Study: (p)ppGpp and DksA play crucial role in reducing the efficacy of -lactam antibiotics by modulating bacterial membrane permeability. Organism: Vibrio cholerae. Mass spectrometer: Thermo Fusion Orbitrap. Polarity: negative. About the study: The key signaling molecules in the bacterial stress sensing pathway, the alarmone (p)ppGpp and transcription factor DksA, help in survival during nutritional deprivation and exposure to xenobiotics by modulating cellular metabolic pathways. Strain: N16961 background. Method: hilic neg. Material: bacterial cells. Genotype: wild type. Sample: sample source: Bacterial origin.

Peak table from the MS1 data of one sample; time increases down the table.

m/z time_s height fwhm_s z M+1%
360.9065 458 5.8e3 7 - -
420.8885 458 5.6e3 35 - -
638.8637 458 5.0e3 14 - -
129.0555 460 4.0e4 28 - -
360.9324 460 2.5e4 37 - -
318.9218 460 1.7e4 30 - -
346.0560 460 1.3e4 83 - -
228.2051 460 1.2e4 362 - -
143.9154 460 8.3e3 58 - -
498.9019 460 7.3e3 27 - -
380.9350 460 6.8e3 14 - -
264.9137 460 6.6e3 69 - -
540.8867 460 6.3e3 9 - -
478.9123 460 5.7e3 27 - -
540.8294 460 5.5e3 23 - -
426.0225 460 5.3e3 44 - -
312.9009 460 5.1e3 34 - -
396.9088 462 7.4e3 46 - -
638.8898 462 6.0e3 39 - -
622.8327 462 5.8e3 11 - -
590.8019 462 5.3e3 41 - -
130.0409 462 5.2e3 25 - -
116.0715 464 1.6e4 445 - -
352.9192 464 1.5e4 50 - -
516.8679 464 1.3e4 23 - -
376.8805 464 9.2e3 18 - -
434.9223 464 9.2e3 21 - -
598.8713 464 9.1e3 23 - -
474.9408 464 9.0e3 57 - -
622.9158 464 8.1e3 18 - -
492.8235 464 7.8e3 28 - -
166.0508 464 7.7e3 195 - -
518.8656 464 6.8e3 27 - -
494.8208 464 6.2e3 23 - -
680.8748 464 6.1e3 12 - -
556.8606 464 6.0e3 23 - -
322.9111 464 6.0e3 19 - -
474.8576 464 5.5e3 37 - -
389.2911 465 2.1e4 227 - -
259.0226 465 1.1e4 46 - -
180.8399 465 8.3e3 18 - -
132.8677 465 7.6e3 51 - -
556.8031 465 5.6e3 19 - -
556.9439 465 5.0e3 18 - -
92.9278 467 3.6e4 142 - -
374.2451 467 3.3e4 110 1 23
94.9249 467 2.5e4 140 - -
154.0621 467 1.6e4 67 - -
254.9422 467 1.3e4 23 - -
458.9095 467 1.3e4 43 - -
450.8963 467 8.6e3 50 - -
614.8455 467 8.4e3 37 - -
328.8748 467 7.6e3 34 - -
394.8462 467 6.3e3 28 - -
274.8874 467 6.0e3 44 - -
171.0661 467 5.7e3 66 - -
596.8797 467 5.0e3 18 - -
134.0471 469 5.2e4 221 - -
336.8880 469 2.0e4 51 - -
294.9606 469 1.7e4 80 - -
312.8435 469 7.8e3 62 - -
280.9274 469 7.2e3 60 - -
89.0242 471 5.1e4 34 - -
98.9667 471 4.7e4 41 - -
236.9186 471 1.9e4 136 - -
78.9589 471 1.4e4 76 - -
171.0063 471 6.2e3 71 - -
183.1026 471 5.2e3 227 - -
134.8945 473 5.3e4 32 - -
180.8399 473 1.0e4 27 - -
212.8741 473 8.7e3 82 - -
154.9281 473 7.8e3 53 - -
372.8644 473 7.8e3 44 - -
338.8853 473 7.6e3 53 - -
130.9571 473 5.8e3 161 - -
426.8518 473 5.4e3 58 - -
146.0457 474 1.4e4 96 - -
88.0402 474 1.3e4 733 - -
178.8403 474 1.2e4 144 - -
241.2174 474 1.1e4 236 - -
416.8989 474 9.4e3 30 - -
314.8408 474 5.8e3 53 - -
508.7977 476 7.8e3 39 - -
412.8178 476 7.3e3 53 - -
318.8644 476 7.2e3 96 - -
213.1496 476 6.2e3 133 - -
129.0555 478 4.1e4 16 - -
278.9293 478 4.0e4 168 - -
254.8848 478 2.5e4 392 - -
392.8544 478 1.0e4 37 - -
466.7871 478 5.8e3 50 - -
494.8862 478 5.2e3 51 - -
334.8958 480 1.6e4 221 - -
378.8856 480 7.1e3 159 - -
452.8938 480 6.1e3 64 - -
163.0400 480 5.8e3 266 - -
161.9445 480 5.5e3 37 - -
191.1077 480 5.0e3 32 - -
434.8648 481 1.3e4 50 - -
314.9058 481 1.0e4 64 - -
412.8829 481 7.9e3 64 - -
630.8194 481 7.5e3 55 - -
514.8761 481 5.3e3 46 - -
72.0089 481 5.2e3 14 - -
376.9063 483 2.3e4 453 - -
194.9466 483 1.6e4 177 - -
417.3225 483 1.0e4 119 - -
532.8419 483 1.0e4 53 - -
556.8865 483 8.5e3 46 - -
534.8395 483 6.3e3 46 - -
282.2522 483 6.0e3 126 - -
230.8403 485 1.0e4 216 - -
354.9166 485 8.0e3 53 - -
490.8315 485 6.8e3 50 - -
510.7949 485 6.4e3 50 - -
470.8415 485 5.9e3 46 - -
346.9285 485 5.2e3 35 - -
214.8663 487 6.5e3 39 - -
338.9890 489 1.8e4 152 - -
486.8157 489 6.5e3 50 - -
654.8636 489 5.1e3 32 - -
118.9693 490 3.6e4 12 - -
247.1705 490 1.8e4 314 - -
388.8384 490 8.3e3 117 - -
232.8374 490 7.1e3 113 - -
330.8719 490 5.8e3 41 - -
392.7971 490 5.4e3 51 - -
588.8088 490 5.2e3 69 - -
568.8188 490 5.1e3 57 - -
606.7755 490 5.0e3 43 - -
191.0197 492 2.5e4 131 - -
378.9044 492 5.5e3 50 - -
390.2945 492 5.4e3 108 - -
143.0712 494 4.0e4 60 - -
436.8625 494 7.1e3 58 - -
510.8601 494 6.5e3 133 - -
131.0348 494 6.3e3 106 - -
180.0877 494 5.6e3 74 - -
468.8678 494 5.0e3 41 - -
130.0872 496 2.3e4 241 - -
352.8619 496 2.3e4 504 - -
256.8821 496 1.2e4 177 - -
290.8613 496 8.0e3 57 - -
410.8204 496 6.3e3 43 - -
134.8945 497 5.2e4 27 - -
310.8513 497 1.2e4 188 - -
205.1598 497 6.3e3 360 - -
241.1810 497 5.4e3 193 - -
178.0621 497 5.0e3 46 - -
167.8775 499 1.9e4 380 - -
180.8399 499 1.1e4 11 - -
71.0136 499 7.8e3 445 - -
420.2508 499 7.6e3 117 - -
129.0192 499 5.8e3 96 - -
380.8895 501 5.6e3 66 - -
115.0035 503 1.1e4 92 - -
145.0141 503 5.6e3 87 - -
159.9922 504 6.2e3 106 - -
147.0298 504 5.4e3 89 - -
354.8594 506 1.2e4 323 - -
370.8907 506 8.8e3 245 - -
224.7904 506 5.5e3 73 - -
227.1014 510 3.3e4 12 - -
203.0569 510 2.2e4 12 - -
246.0499 510 1.4e4 14 - -
230.0759 510 9.8e3 14 - -
344.8487 510 9.7e3 257 - -
98.9667 512 4.9e4 21 - -
243.0754 512 4.6e4 12 - -
219.0308 512 2.3e4 12 - -
205.0539 512 7.1e3 9 - -
111.0086 512 6.2e3 167 - -
85.0293 512 5.4e3 257 - -
185.0910 512 5.2e3 14 - -
134.8945 513 5.1e4 35 - -
115.0399 513 4.2e4 25 - -
221.0280 513 8.4e3 11 - -
220.8873 513 7.1e3 144 - -
131.0824 515 2.2e4 27 - -
408.8284 515 9.2e3 261 - -
135.0309 515 5.2e3 27 - -
271.0816 517 1.0e4 14 - -
255.1076 517 8.5e3 11 - -
269.2488 517 7.5e3 167 - -
247.0370 517 7.1e3 11 - -
245.0547 517 6.4e3 11 - -
534.8392 519 5.5e3 41 - -
164.0464 519 5.0e3 58 - -
123.9019 522 8.4e3 128 - -
157.0516 522 6.1e3 30 - -
98.9667 526 5.3e4 67 - -
191.1077 526 6.1e3 248 - -
412.8179 528 5.5e3 18 - -
588.7515 528 5.1e3 66 - -
151.0610 529 9.5e3 83 - -
133.0141 531 4.8e4 9 - -
270.9161 531 1.2e4 522 - -
144.0664 533 5.3e3 94 - -
74.9617 533 5.1e3 23 - -
106.0409 535 3.8e4 331 - -
